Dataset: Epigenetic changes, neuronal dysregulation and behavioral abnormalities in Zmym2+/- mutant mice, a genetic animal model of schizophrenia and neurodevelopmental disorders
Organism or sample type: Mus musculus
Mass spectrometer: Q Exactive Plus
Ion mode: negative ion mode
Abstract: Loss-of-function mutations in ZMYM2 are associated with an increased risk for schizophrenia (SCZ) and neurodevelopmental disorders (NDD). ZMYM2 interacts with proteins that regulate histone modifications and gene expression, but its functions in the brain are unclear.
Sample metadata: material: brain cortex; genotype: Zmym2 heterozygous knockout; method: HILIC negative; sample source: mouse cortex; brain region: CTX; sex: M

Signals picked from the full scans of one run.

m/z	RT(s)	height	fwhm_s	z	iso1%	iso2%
146.966	21	2.4e6	6	-	-	-
154.948	22	5.8e6	1	-	-	-
124.999	22	1.8e6	1	-	-	-
76.970	22	5.6e6	1	-	-	-
108.996	22	4.3e6	7	-	-	-
90.986	22	2.8e6	2	1	1	4
94.981	22	1.6e6	16	-	-	-
76.970	23	6.1e6	3	-	-	-
123.992	23	2.0e6	4	-	-	-
76.970	24	4.9e6	3	-	-	-
168.963	25	4.3e6	42	-	-	-
123.991	25	2.0e6	4	-	-	-
76.970	27	4.1e6	3	-	-	-
124.999	28	2.2e6	7	1	5	-
124.999	29	2.1e6	2	-	-	-
76.970	30	4.0e6	4	-	-	-
200.990	30	1.7e6	41	-	-	-
108.996	30	2.8e6	19	-	-	-
124.999	30	2.1e6	3	-	-	-
146.966	30	1.8e6	6	-	-	-
76.970	32	3.6e6	3	-	-	-
123.992	32	2.0e6	7	-	-	-
124.999	34	2.2e6	2	-	-	-
124.999	38	2.1e6	2	-	-	-
123.992	38	2.0e6	5	-	-	-
154.948	39	8.2e6	24	-	-	-
123.992	39	2.1e6	4	-	-	-
76.970	39	2.7e6	1	-	-	-
124.999	40	2.1e6	3	-	-	-
123.992	42	1.9e6	1	-	-	-
124.999	43	2.1e6	1	-	-	-
76.970	43	3.1e6	2	-	-	-
123.992	43	1.9e6	3	-	-	-
124.999	44	2.1e6	1	-	-	-
146.966	46	1.5e6	3	-	-	-
76.970	46	3.1e6	3	-	-	-
124.999	46	2.2e6	2	-	-	-
123.992	48	2.0e6	3	-	-	-
186.974	49	5.5e6	42	-	-	-
124.999	49	2.1e6	5	-	-	-
146.966	49	1.4e6	7	-	-	-
76.970	51	3.1e6	5	-	-	-
76.970	52	3.2e6	3	-	-	-
124.999	53	2.1e6	2	-	-	-
108.996	54	2.4e6	8	-	-	-
172.958	55	5.9e6	42	-	-	-
124.999	55	2.1e6	3	-	-	-
146.966	56	1.5e6	6	-	-	-
123.992	57	2.0e6	4	-	-	-
123.992	59	1.9e6	3	-	-	-
624.560	62	3.2e6	10	1	44	-
622.544	62	2.5e6	10	-	-	-
124.999	62	2.0e6	2	-	-	-
564.538	62	1.8e6	9	1	43	8
562.522	62	1.4e6	10	1	44	-
123.992	63	1.9e6	5	-	-	-
124.999	65	1.6e6	1	-	-	-
124.999	66	1.7e6	2	-	-	-
76.970	68	1.5e6	5	-	-	-
123.992	68	2.0e6	4	-	-	-
154.948	69	2.9e6	4	-	-	-
124.999	69	1.9e6	3	-	-	-
124.999	70	2.0e6	1	-	-	-
123.992	72	2.0e6	5	-	-	-
124.999	73	2.0e6	4	-	-	-
124.999	75	1.8e6	1	-	-	-
154.948	77	4.0e6	12	-	-	-
124.999	77	1.9e6	3	-	-	-
145.014	79	5.4e6	14	1	6	-
115.004	80	1.8e6	11	-	-	-
130.064	80	1.7e6	6	-	-	-
123.992	81	2.0e6	4	-	-	-
172.958	81	3.1e6	2	-	-	-
129.061	81	3.0e7	10	-	-	-
115.004	81	1.7e6	2	-	-	-
241.083	81	1.5e6	15	1	12	-
124.999	83	2.0e6	5	-	-	-
130.064	83	1.6e6	3	-	-	-
172.958	84	3.1e6	9	-	-	-
154.948	86	4.1e6	4	-	-	-
123.992	86	1.9e6	9	-	-	-
124.999	87	2.1e6	7	-	-	-
112.023	90	1.8e6	2	-	-	-
111.020	91	4.2e7	4	1	4	2
111.020	93	4.5e7	5	1	5	-
124.999	95	2.1e6	3	-	-	-
154.948	95	3.1e6	2	-	-	-
123.992	95	2.0e6	4	-	-	-
154.948	96	3.2e6	2	-	-	-
123.992	97	1.8e6	2	-	-	-
89.024	98	1.6e6	7	-	-	-
172.958	99	3.0e6	12	-	-	-
124.999	99	2.2e6	2	-	-	-
123.992	99	2.0e6	3	-	-	-
222.099	102	1.8e6	19	-	-	-
152.035	104	4.1e6	4	-	-	-
172.958	104	1.9e6	2	-	-	-
123.992	105	2.0e6	4	-	-	-
124.999	105	2.1e6	3	-	-	-
134.047	105	1.5e6	4	-	-	-
152.035	105	5.5e6	2	-	-	-
151.061	106	4.8e6	18	-	-	-
172.958	107	1.5e6	2	-	-	-
123.991	107	2.0e6	2	-	-	-
82.030	107	1.5e6	2	1	6	-
110.025	108	1.6e7	11	1	5	-
152.035	108	5.9e6	4	1	8	-
201.060	108	1.9e6	11	1	11	-
306.058	108	1.9e6	13	1	11	-
243.062	108	1.2e8	11	1	9	1
279.039	108	4.6e6	11	1	9	34
153.031	108	3.7e6	11	1	7	-
123.991	108	1.8e6	1	-	-	-
172.958	108	1.7e6	1	-	-	-
200.057	109	2.2e7	11	-	-	-
140.035	109	3.7e6	11	-	-	-
554.348	109	2.8e6	39	1	29	7
487.132	109	1.4e6	7	-	-	-
123.991	110	2.0e6	2	-	-	-
124.999	111	2.1e6	2	1	8	-
76.970	112	1.4e6	7	-	-	-
123.992	114	2.1e6	6	-	-	-
76.970	117	1.6e6	3	-	-	-
124.999	118	2.2e6	3	-	-	-
123.992	120	2.1e6	2	-	-	-
76.970	120	1.8e6	2	-	-	-
123.992	123	2.1e6	3	-	-	-
124.999	124	2.4e6	6	1	5	-
181.072	124	1.6e7	14	1	6	-
123.992	124	2.3e6	2	-	-	-
89.024	124	1.4e6	8	-	-	-
76.970	125	1.7e6	2	-	-	-
101.024	126	1.7e6	9	1	5	-
123.992	127	2.2e6	2	-	-	-
124.999	128	2.3e6	2	-	-	-
76.970	128	1.6e6	3	-	-	-
124.999	130	2.5e6	2	-	-	-
242.079	130	3.4e6	10	-	-	-
76.970	130	1.6e6	4	-	-	-
89.024	130	1.8e6	14	-	-	-
124.999	132	2.5e6	3	-	-	-
123.992	133	2.4e6	7	-	-	-
124.999	134	2.5e6	1	-	-	-
134.047	135	2.8e7	7	1	5	-
123.992	136	2.4e6	2	-	-	-
124.999	136	2.4e6	2	-	-	-
123.991	137	2.3e6	1	-	-	-
124.999	137	2.6e6	1	-	-	-
124.999	139	2.5e6	2	-	-	-
123.992	139	2.5e6	3	-	-	-
243.062	141	2.6e6	8	1	10	-
76.970	141	1.6e6	5	-	-	-
124.999	142	2.5e6	4	-	-	-
123.992	144	2.4e6	4	-	-	-
175.043	147	1.8e7	55	-	-	-
207.070	148	6.3e6	47	1	7	-
76.970	149	1.4e6	2	-	-	-
123.992	152	2.1e6	3	-	-	-
154.948	153	1.0e7	45	1	0	-
76.970	154	1.5e6	2	-	-	-
186.974	155	4.7e6	48	-	-	-
172.958	155	8.7e6	44	-	-	-
76.970	155	1.5e6	2	-	-	-
124.999	156	2.2e6	2	-	-	-
123.992	160	1.8e6	1	-	-	-
88.040	160	8.7e6	2	-	-	-
130.087	161	8.3e7	6	1	7	-
99.009	161	1.5e6	3	-	-	-
146.082	161	2.5e6	4	1	9	-
99.009	162	1.7e6	1	1	6	-
117.019	162	2.7e6	6	-	-	-
131.091	163	2.6e6	2	-	-	-
88.040	163	3.4e7	2	-	-	-
87.009	164	7.3e6	1	1	3	-
159.030	164	1.7e6	10	1	11	-
179.056	164	2.0e8	11	1	7	1
161.046	164	2.3e7	11	1	7	-
239.077	164	1.1e7	11	-	-	-
283.114	164	8.2e6	18	-	-	-
125.024	164	2.9e6	6	-	-	-
99.009	164	1.9e6	2	-	-	-
367.106	164	1.9e6	8	-	-	-
88.040	164	4.4e7	1	-	-	-
141.020	164	2.0e6	9	1	8	-
99.009	165	1.7e6	5	-	-	-
87.009	166	6.9e6	7	-	-	-
125.024	166	2.6e6	5	-	-	-
131.091	166	1.9e6	4	-	-	-
88.040	166	5.9e7	2	-	-	-
130.062	166	2.4e7	11	1	5	-
117.019	166	2.4e6	4	-	-	-
123.992	166	2.2e6	6	-	-	-
88.040	167	6.2e7	2	-	-	-
88.040	167	6.3e7	1	1	0	-
112.052	167	2.4e6	4	-	-	-
524.278	168	1.3e7	5	1	29	5
123.991	168	2.1e6	3	-	-	-
88.040	168	6.5e7	1	1	0	-
480.310	169	3.6e6	5	1	28	5
500.279	169	6.0e6	5	1	30	3
